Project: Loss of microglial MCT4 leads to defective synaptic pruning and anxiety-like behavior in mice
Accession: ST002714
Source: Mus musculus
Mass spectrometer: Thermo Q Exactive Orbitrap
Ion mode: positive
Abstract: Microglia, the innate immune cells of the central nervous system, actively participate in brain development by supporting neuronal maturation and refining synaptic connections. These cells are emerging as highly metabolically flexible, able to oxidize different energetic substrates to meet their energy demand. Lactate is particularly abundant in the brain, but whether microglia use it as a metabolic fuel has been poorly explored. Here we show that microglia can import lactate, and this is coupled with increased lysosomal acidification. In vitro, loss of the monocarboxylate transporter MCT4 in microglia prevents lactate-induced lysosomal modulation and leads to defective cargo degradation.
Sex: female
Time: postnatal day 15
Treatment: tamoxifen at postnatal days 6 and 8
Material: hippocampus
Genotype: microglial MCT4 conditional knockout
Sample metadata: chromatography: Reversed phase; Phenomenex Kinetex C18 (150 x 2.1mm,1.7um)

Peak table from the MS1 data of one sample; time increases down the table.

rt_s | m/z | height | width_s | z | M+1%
35 | 113.017 | 1.4e5 | 5 | - | -
35 | 139.035 | 1.2e5 | 2 | - | -
35 | 162.968 | 1.1e5 | 2 | - | -
35 | 156.014 | 1.1e5 | 2 | - | -
35 | 205.004 | 8.7e4 | 1 | - | -
35 | 244.947 | 8.7e4 | 1 | - | -
35 | 115.557 | 5.7e4 | 2 | - | -
36 | 192.062 | 6.0e5 | 2 | - | -
36 | 74.032 | 5.5e5 | 2 | - | -
36 | 146.030 | 5.4e5 | 2 | 1 | 15
36 | 95.546 | 4.6e5 | 2 | - | -
36 | 203.007 | 4.6e5 | 2 | - | -
36 | 169.046 | 4.5e5 | 2 | - | -
36 | 114.559 | 4.2e5 | 2 | - | -
36 | 111.010 | 3.9e5 | 2 | - | -
36 | 265.016 | 3.8e5 | 2 | 1 | 24
36 | 149.598 | 3.5e5 | 2 | - | -
36 | 74.034 | 3.3e5 | 2 | - | -
36 | 165.067 | 2.6e5 | 2 | - | -
36 | 105.003 | 2.3e5 | 2 | - | -
36 | 179.991 | 2.3e5 | 2 | - | -
36 | 126.595 | 1.8e5 | 2 | - | -
36 | 122.521 | 1.7e5 | 2 | - | -
36 | 71.530 | 1.6e5 | 1 | - | -
36 | 239.966 | 1.5e5 | 2 | - | -
36 | 86.993 | 1.3e5 | 2 | - | -
36 | 134.973 | 1.2e5 | 3 | - | -
36 | 157.046 | 1.1e5 | 2 | - | -
36 | 86.097 | 1.1e5 | 2 | - | -
36 | 215.994 | 9.9e4 | 2 | - | -
36 | 144.957 | 9.9e4 | 2 | - | -
36 | 96.535 | 9.9e4 | 2 | - | -
36 | 194.059 | 9.1e4 | 2 | - | -
36 | 165.051 | 9.0e4 | 2 | - | -
36 | 92.541 | 8.9e4 | 1 | - | -
36 | 90.005 | 8.4e4 | 9 | - | -
36 | 146.497 | 7.1e4 | 2 | - | -
36 | 150.099 | 6.1e4 | 1 | - | -
36 | 182.033 | 6.1e4 | 1 | - | -
36 | 195.062 | 5.4e4 | 1 | - | -
36 | 91.543 | 6.0e5 | 2 | - | -
36 | 103.050 | 3.1e5 | 2 | - | -
36 | 91.006 | 1.0e5 | 3 | - | -
36 | 99.044 | 9.5e4 | 2 | - | -
36 | 95.542 | 6.7e4 | 2 | - | -
36 | 109.076 | 2.3e5 | 2 | - | -
36 | 190.980 | 2.2e5 | 3 | - | -
36 | 257.977 | 1.2e5 | 2 | - | -
36 | 174.160 | 1.2e5 | 1 | - | -
36 | 139.098 | 1.1e5 | 1 | - | -
36 | 155.502 | 1.1e5 | 2 | - | -
36 | 280.993 | 1.1e5 | 2 | - | -
36 | 194.975 | 8.7e4 | 2 | - | -
36 | 141.994 | 7.9e4 | 2 | - | -
36 | 153.949 | 6.6e4 | 2 | - | -
36 | 167.964 | 6.4e4 | 3 | - | -
36 | 187.964 | 6.2e4 | 2 | - | -
36 | 155.000 | 5.3e4 | 3 | - | -
37 | 121.069 | 5.5e5 | 2 | - | -
37 | 133.097 | 5.4e5 | 1 | - | -
37 | 112.555 | 4.6e5 | 1 | - | -
37 | 188.176 | 4.5e5 | 2 | - | -
37 | 298.097 | 4.2e5 | 1 | - | -
37 | 198.088 | 3.9e5 | 2 | - | -
37 | 116.071 | 3.5e5 | 2 | - | -
37 | 114.562 | 2.2e5 | 1 | - | -
37 | 200.076 | 2.2e5 | 2 | - | -
37 | 298.187 | 1.4e5 | 2 | - | -
37 | 144.102 | 1.4e5 | 2 | - | -
37 | 192.976 | 1.4e5 | 2 | - | -
37 | 224.103 | 1.2e5 | 2 | - | -
37 | 149.953 | 1.1e5 | 3 | - | -
37 | 70.065 | 9.5e4 | 3 | - | -
37 | 110.071 | 7.1e5 | 2 | - | -
37 | 227.114 | 6.9e5 | 2 | - | -
37 | 161.129 | 6.0e5 | 2 | - | -
37 | 129.102 | 4.2e5 | 2 | - | -
37 | 269.020 | 2.8e5 | 1 | - | -
37 | 241.129 | 2.1e5 | 1 | - | -
37 | 229.155 | 2.0e5 | 2 | - | -
37 | 204.957 | 1.6e5 | 1 | - | -
37 | 124.096 | 1.3e5 | 2 | - | -
37 | 157.074 | 1.2e5 | 1 | - | -
37 | 272.942 | 1.2e5 | 2 | - | -
37 | 152.947 | 1.1e5 | 1 | - | -
37 | 304.895 | 4.8e5 | 2 | - | -
37 | 200.041 | 4.6e5 | 2 | - | -
37 | 236.907 | 3.1e5 | 2 | - | -
37 | 220.935 | 2.3e5 | 2 | - | -
37 | 456.844 | 2.2e5 | 1 | - | -
37 | 252.882 | 2.1e5 | 2 | - | -
37 | 372.883 | 1.8e5 | 1 | - | -
37 | 170.166 | 7.9e4 | 1 | - | -
38 | 320.869 | 6.6e5 | 2 | - | -
38 | 223.025 | 6.2e5 | 2 | - | -
38 | 205.155 | 6.2e5 | 2 | - | -
38 | 336.843 | 5.1e5 | 2 | - | -
38 | 446.888 | 5.0e5 | 1 | - | -
38 | 352.816 | 4.1e5 | 2 | - | -
38 | 194.033 | 3.2e5 | 2 | - | -
38 | 404.830 | 3.2e5 | 1 | - | -
38 | 268.855 | 3.0e5 | 2 | - | -
38 | 388.856 | 2.9e5 | 1 | - | -
38 | 472.818 | 2.9e5 | 1 | - | -
38 | 246.181 | 2.7e5 | 3 | - | -
38 | 488.792 | 2.6e5 | 1 | - | -
38 | 235.057 | 2.3e5 | 1 | - | -
38 | 514.875 | 2.3e5 | 1 | - | -
38 | 540.805 | 2.1e5 | 1 | - | -
38 | 556.779 | 1.8e5 | 1 | - | -
38 | 197.101 | 1.5e5 | 2 | - | -
38 | 294.939 | 1.4e5 | 1 | - | -
38 | 196.878 | 1.1e5 | 1 | - | -
38 | 338.841 | 1.0e5 | 1 | - | -
38 | 444.794 | 7.3e5 | 1 | - | -
38 | 79.990 | 7.1e5 | 2 | - | -
38 | 614.811 | 6.9e5 | 1 | - | -
38 | 480.834 | 6.4e5 | 1 | - | -
38 | 530.849 | 6.3e5 | 1 | - | -
38 | 244.924 | 5.3e5 | 2 | - | -
38 | 528.756 | 5.1e5 | 1 | - | -
38 | 374.809 | 5.0e5 | 1 | - | -
38 | 231.989 | 4.3e5 | 2 | - | -
38 | 328.885 | 3.6e5 | 1 | - | -
38 | 201.089 | 3.1e5 | 2 | - | -
38 | 108.949 | 3.0e5 | 1 | - | -
38 | 294.844 | 2.5e5 | 1 | - | -
38 | 213.075 | 2.1e5 | 2 | - | -
38 | 284.137 | 1.2e5 | 2 | - | -
38 | 322.868 | 7.9e4 | 1 | - | -
38 | 105.043 | 9.1e4 | 2 | - | -
39 | 110.522 | 3.2e5 | 3 | - | -
39 | 310.975 | 6.7e5 | 2 | - | -
39 | 254.019 | 6.6e5 | 1 | - | -
39 | 457.971 | 6.1e5 | 1 | - | -
39 | 399.145 | 5.7e5 | 2 | - | -
39 | 473.945 | 5.2e5 | 1 | - | -
39 | 238.045 | 5.0e5 | 2 | - | -
39 | 159.026 | 3.8e5 | 3 | - | -
39 | 295.000 | 3.6e5 | 3 | - | -
39 | 451.993 | 3.3e5 | 2 | - | -
39 | 120.966 | 2.9e5 | 1 | - | -
39 | 224.027 | 2.9e5 | 1 | - | -
39 | 261.031 | 2.6e5 | 1 | - | -
39 | 181.981 | 2.0e5 | 1 | - | -
39 | 345.078 | 1.9e5 | 1 | - | -
39 | 124.087 | 1.3e5 | 2 | - | -
39 | 541.018 | 7.2e5 | 2 | - | -
39 | 420.015 | 6.7e5 | 3 | - | -
39 | 648.063 | 6.4e5 | 2 | - | -
39 | 272.091 | 6.2e5 | 1 | - | -
39 | 400.028 | 6.2e5 | 1 | - | -
39 | 430.012 | 6.1e5 | 3 | - | -
39 | 451.963 | 5.8e5 | 2 | - | -
39 | 539.052 | 5.5e5 | 2 | - | -
39 | 204.996 | 5.4e5 | 3 | - | -
39 | 277.139 | 5.3e5 | 2 | - | -
39 | 80.050 | 5.2e5 | 2 | - | -
39 | 331.070 | 5.2e5 | 3 | - | -
39 | 555.027 | 5.1e5 | 2 | - | -
39 | 561.004 | 4.7e5 | 2 | - | -
39 | 419.087 | 4.4e5 | 2 | - | -
39 | 304.997 | 3.9e5 | 3 | - | -
39 | 360.005 | 3.8e5 | 3 | - | -
39 | 789.083 | 3.8e5 | 2 | - | -
39 | 634.103 | 3.4e5 | 1 | - | -
39 | 193.033 | 3.3e5 | 3 | - | -
39 | 686.018 | 3.2e5 | 2 | - | -
39 | 121.012 | 2.9e5 | 3 | - | -
39 | 344.032 | 2.8e5 | 2 | - | -
39 | 112.007 | 2.6e5 | 3 | - | -
39 | 469.047 | 2.5e5 | 2 | - | -
39 | 108.011 | 6.5e5 | 3 | - | -
39 | 91.058 | 6.5e5 | 3 | - | -
39 | 149.058 | 6.5e5 | 2 | - | -
39 | 289.079 | 6.3e5 | 2 | - | -
39 | 345.983 | 6.2e5 | 3 | - | -
39 | 123.515 | 6.2e5 | 2 | - | -
39 | 74.024 | 6.1e5 | 5 | - | -
39 | 642.085 | 6.0e5 | 1 | - | -
39 | 420.072 | 5.6e5 | 2 | - | -
39 | 403.011 | 5.6e5 | 2 | - | -
39 | 127.021 | 5.2e5 | 2 | - | -
39 | 68.050 | 5.1e5 | 2 | - | -
39 | 539.109 | 5.1e5 | 2 | - | -
39 | 261.994 | 4.9e5 | 4 | - | -
39 | 811.033 | 4.8e5 | 1 | - | -
39 | 165.509 | 4.6e5 | 2 | - | -
39 | 215.070 | 4.0e5 | 2 | - | -
39 | 229.085 | 3.9e5 | 2 | - | -
39 | 253.033 | 3.9e5 | 2 | - | -
39 | 795.060 | 3.6e5 | 2 | - | -
39 | 180.506 | 3.5e5 | 3 | - | -
39 | 131.034 | 3.5e5 | 2 | - | -
39 | 309.088 | 3.3e5 | 2 | - | -
39 | 325.093 | 3.3e5 | 2 | - | -
39 | 626.080 | 3.3e5 | 2 | - | -
39 | 330.010 | 3.2e5 | 2 | - | -
40 | 398.090 | 6.5e5 | 2 | - | -
40 | 144.028 | 3.9e5 | 3 | - | -
40 | 125.000 | 3.7e5 | 3 | - | -
40 | 452.009 | 3.7e5 | 2 | - | -
40 | 561.060 | 3.0e5 | 1 | - | -
40 | 288.984 | 2.9e5 | 3 | - | -
40 | 223.006 | 2.3e5 | 3 | - | -
40 | 115.050 | 6.0e5 | 1 | - | -
40 | 295.057 | 4.4e5 | 2 | - | -
40 | 276.119 | 4.3e5 | 2 | - | -
40 | 283.045 | 3.3e5 | 3 | - | -
40 | 570.990 | 3.2e5 | 2 | - | -
40 | 404.088 | 5.6e5 | 1 | - | -
40 | 279.048 | 5.5e5 | 2 | - | -
40 | 167.049 | 5.4e5 | 3 | - | -
40 | 449.073 | 5.3e5 | 2 | - | -
40 | 326.994 | 5.0e5 | 2 | - | -
40 | 201.020 | 4.7e5 | 3 | - | -
40 | 457.166 | 4.1e5 | 1 | - | -
40 | 246.022 | 3.9e5 | 3 | - | -
40 | 311.022 | 3.7e5 | 2 | - | -
40 | 257.091 | 3.5e5 | 1 | - | -
40 | 445.975 | 3.5e5 | 2 | - | -
40 | 243.074 | 3.4e5 | 3 | - | -
40 | 346.041 | 3.1e5 | 3 | - | -
40 | 362.015 | 3.0e5 | 2 | - | -
40 | 207.998 | 2.7e5 | 3 | - | -
40 | 218.973 | 2.0e5 | 2 | - | -
41 | 128.026 | 4.1e5 | 3 | - | -
41 | 274.092 | 3.7e5 | 3 | - | -
41 | 127.022 | 4.0e5 | 1 | - | -
41 | 189.124 | 3.1e5 | 2 | - | -
41 | 347.025 | 4.5e5 | 1 | - | -
41 | 97.028 | 3.5e5 | 1 | - | -
41 | 222.012 | 3.4e5 | 1 | - | -
41 | 242.525 | 2.2e5 | 3 | - | -
41 | 362.999 | 2.1e5 | 2 | - | -
41 | 318.945 | 2.0e5 | 4 | - | -
42 | 174.088 | 3.2e5 | 2 | - | -
42 | 73.065 | 1.8e5 | 4 | - | -
42 | 155.975 | 1.3e5 | 61 | - | -
42 | 277.103 | 7.2e5 | 2 | - | -
42 | 145.097 | 6.5e5 | 1 | - | -
42 | 474.069 | 5.8e5 | 2 | - | -
42 | 85.028 | 5.1e5 | 1 | - | -
42 | 217.130 | 4.8e5 | 1 | - | -
42 | 265.085 | 4.8e5 | 1 | - | -
42 | 231.171 | 4.7e5 | 2 | - | -
42 | 387.011 | 4.5e5 | 2 | - | -
42 | 655.155 | 3.6e5 | 1 | - | -
42 | 224.128 | 3.4e5 | 2 | - | -
42 | 496.108 | 3.3e5 | 2 | - | -
42 | 242.087 | 3.1e5 | 3 | - | -
42 | 189.087 | 2.9e5 | 2 | - | -
42 | 231.098 | 2.7e5 | 2 | - | -
42 | 362.010 | 2.4e5 | 2 | - | -
42 | 142.032 | 2.3e5 | 1 | - | -
42 | 170.504 | 1.5e5 | 2 | - | -
42 | 245.077 | 7.3e5 | 1 | - | -
42 | 233.059 | 7.1e5 | 2 | - | -
42 | 262.165 | 6.4e5 | 1 | - | -
42 | 95.013 | 6.3e5 | 2 | - | -
42 | 305.098 | 6.2e5 | 2 | - | -
42 | 284.099 | 6.1e5 | 1 | - | -
42 | 199.022 | 6.0e5 | 2 | - | -
42 | 138.043 | 6.0e5 | 1 | - | -
42 | 76.022 | 5.9e5 | 1 | - | -
42 | 147.044 | 5.8e5 | 1 | - | -
42 | 233.113 | 5.4e5 | 1 | - | -
42 | 104.053 | 4.9e5 | 1 | - | -
42 | 406.007 | 4.7e5 | 1 | - | -
42 | 137.516 | 4.6e5 | 2 | - | -
42 | 261.539 | 4.6e5 | 1 | - | -
42 | 245.161 | 4.6e5 | 2 | - | -
42 | 196.013 | 4.4e5 | 1 | - | -
42 | 449.110 | 4.4e5 | 2 | - | -
42 | 153.041 | 4.4e5 | 1 | - | -
42 | 400.158 | 4.2e5 | 1 | - | -
42 | 166.073 | 3.9e5 | 1 | - | -
42 | 162.022 | 3.4e5 | 2 | - | -
42 | 189.040 | 3.4e5 | 2 | - | -
42 | 487.025 | 3.0e5 | 2 | - | -
42 | 77.021 | 2.9e5 | 1 | - | -
42 | 327.080 | 2.8e5 | 4 | - | -
42 | 459.987 | 2.7e5 | 2 | - | -
42 | 76.020 | 2.2e5 | 1 | - | -
42 | 175.002 | 2.2e5 | 3 | - | -
42 | 119.036 | 2.1e5 | 2 | - | -
42 | 524.103 | 2.1e5 | 3 | - | -
42 | 256.103 | 2.1e5 | 2 | - | -
42 | 214.995 | 2.0e5 | 1 | - | -
42 | 521.086 | 1.8e5 | 1 | - | -
42 | 397.987 | 1.8e5 | 2 | - | -
42 | 267.059 | 1.7e5 | 1 | - | -
42 | 211.069 | 1.6e5 | 2 | - | -
42 | 203.139 | 1.6e5 | 2 | - | -
42 | 224.077 | 1.5e5 | 3 | - | -
42 | 323.052 | 1.5e5 | 2 | - | -
42 | 149.525 | 1.3e5 | 5 | - | -
43 | 260.992 | 4.4e5 | 2 | - | -
43 | 195.521 | 4.0e5 | 3 | - | -
43 | 390.035 | 3.0e5 | 2 | - | -
43 | 405.023 | 2.9e5 | 4 | - | -
43 | 208.133 | 2.3e5 | 1 | - | -
43 | 373.086 | 2.3e5 | 2 | - | -
43 | 265.951 | 5.4e5 | 3 | - | -
43 | 235.993 | 4.6e5 | 2 | - | -
43 | 131.930 | 4.4e5 | 4 | - | -
43 | 177.523 | 4.2e5 | 5 | - | -
43 | 253.008 | 3.3e5 | 6 | - | -
43 | 277.032 | 3.2e5 | 2 | - | -
43 | 369.962 | 2.8e5 | 4 | - | -
43 | 354.989 | 2.7e5 | 2 | - | -
43 | 221.004 | 2.6e5 | 3 | - | -
43 | 389.050 | 2.5e5 | 2 | - | -
43 | 153.066 | 2.3e5 | 2 | - | -
43 | 113.000 | 2.3e5 | 5 | - | -
43 | 367.150 | 2.0e5 | 2 | - | -
43 | 352.055 | 1.8e5 | 3 | - | -
43 | 236.977 | 1.8e5 | 2 | - | -
43 | 90.008 | 1.7e5 | 3 | - | -
43 | 312.963 | 1.4e5 | 4 | - | -
43 | 169.537 | 1.2e5 | 5 | - | -
43 | 302.018 | 1.1e5 | 3 | - | -
43 | 264.990 | 9.4e4 | 7 | - | -
43 | 213.983 | 6.1e5 | 3 | - | -
43 | 220.019 | 6.0e5 | 4 | - | -
43 | 327.952 | 3.8e5 | 10 | - | -
43 | 306.978 | 2.7e5 | 3 | - | -
43 | 284.134 | 2.6e5 | 2 | - | -
43 | 283.019 | 2.5e5 | 5 | - | -
43 | 170.961 | 2.0e5 | 4 | - | -
43 | 163.956 | 2.0e5 | 3 | - | -
43 | 166.015 | 2.0e5 | 2 | - | -
43 | 261.037 | 1.7e5 | 5 | - | -
43 | 133.927 | 1.4e5 | 3 | - | -
43 | 80.948 | 1.3e5 | 2 | - | -
44 | 86.026 | 5.8e5 | 7 | - | -
44 | 97.969 | 2.5e5 | 8 | - | -
44 | 104.964 | 2.5e5 | 8 | - | -
44 | 166.027 | 1.0e5 | 4 | - | -
44 | 94.012 | 8.7e4 | 5 | - | -
45 | 368.978 | 2.4e5 | 4 | - | -
45 | 229.907 | 2.2e5 | 5 | - | -
45 | 140.996 | 1.7e5 | 7 | - | -
45 | 214.026 | 1.2e5 | 3 | - | -
45 | 270.933 | 1.1e5 | 3 | - | -
45 | 140.523 | 1.1e5 | 3 | - | -
45 | 154.996 | 1.0e5 | 1 | - | -
45 | 151.039 | 9.5e4 | 3 | - | -
45 | 164.029 | 7.1e4 | 2 | - | -
45 | 137.000 | 6.1e4 | 6 | - | -
45 | 134.040 | 7.1e5 | 5 | - | -
45 | 88.076 | 6.1e5 | 8 | - | -
45 | 177.958 | 4.2e5 | 7 | - | -
45 | 158.013 | 4.1e5 | 4 | - | -
45 | 291.907 | 3.6e5 | 5 | - | -
45 | 126.537 | 3.5e5 | 3 | - | -
45 | 142.948 | 3.4e5 | 4 | - | -
45 | 130.018 | 3.2e5 | 3 | - | -
45 | 130.509 | 3.2e5 | 6 | - | -
45 | 160.006 | 3.1e5 | 4 | - | -
45 | 112.007 | 3.1e5 | 4 | - | -
45 | 234.539 | 2.4e5 | 4 | - | -
45 | 386.047 | 2.1e5 | 9 | - | -
45 | 353.006 | 2.1e5 | 3 | - | -
45 | 209.984 | 2.0e5 | 4 | - | -
45 | 153.034 | 1.9e5 | 3 | - | -
45 | 239.936 | 1.8e5 | 22 | - | -
45 | 332.934 | 1.8e5 | 3 | - | -
45 | 162.034 | 1.8e5 | 4 | - | -
45 | 223.964 | 1.7e5 | 7 | - | -
45 | 232.962 | 1.6e5 | 7 | - | -
45 | 168.017 | 1.6e5 | 4 | - | -
45 | 193.029 | 1.6e5 | 3 | - | -
45 | 116.986 | 1.6e5 | 5 | - | -
45 | 311.979 | 1.5e5 | 10 | - | -
45 | 177.534 | 1.2e5 | 4 | - | -
45 | 296.056 | 1.1e5 | 4 | - | -
45 | 84.058 | 1.1e5 | 4 | - | -
45 | 202.485 | 1.1e5 | 3 | - | -
45 | 267.989 | 1.0e5 | 9 | - | -
45 | 180.045 | 1.0e5 | 6 | - | -
45 | 349.934 | 9.7e4 | 3 | - | -
45 | 236.957 | 9.3e4 | 6 | - | -
45 | 252.944 | 9.1e4 | 37 | - | -
45 | 393.018 | 8.7e4 | 6 | - | -
45 | 173.079 | 8.5e4 | 5 | - | -
45 | 191.935 | 7.7e4 | 2 | - | -
45 | 425.928 | 7.7e4 | 2 | - | -
45 | 212.012 | 7.4e4 | 5 | - | -
45 | 301.996 | 7.2e4 | 4 | - | -
45 | 134.997 | 7.0e4 | 2 | - | -
45 | 312.004 | 6.4e4 | 4 | - | -
45 | 90.009 | 2.7e5 | 2 | - | -
45 | 225.956 | 2.4e5 | 4 | - | -
45 | 154.984 | 1.4e5 | 3 | - | -
45 | 85.076 | 1.2e5 | 10 | - | -
45 | 106.520 | 1.0e5 | 5 | - | -
45 | 98.036 | 1.0e5 | 3 | - | -
45 | 76.076 | 9.3e4 | 8 | - | -
45 | 232.466 | 8.1e4 | 7 | - | -
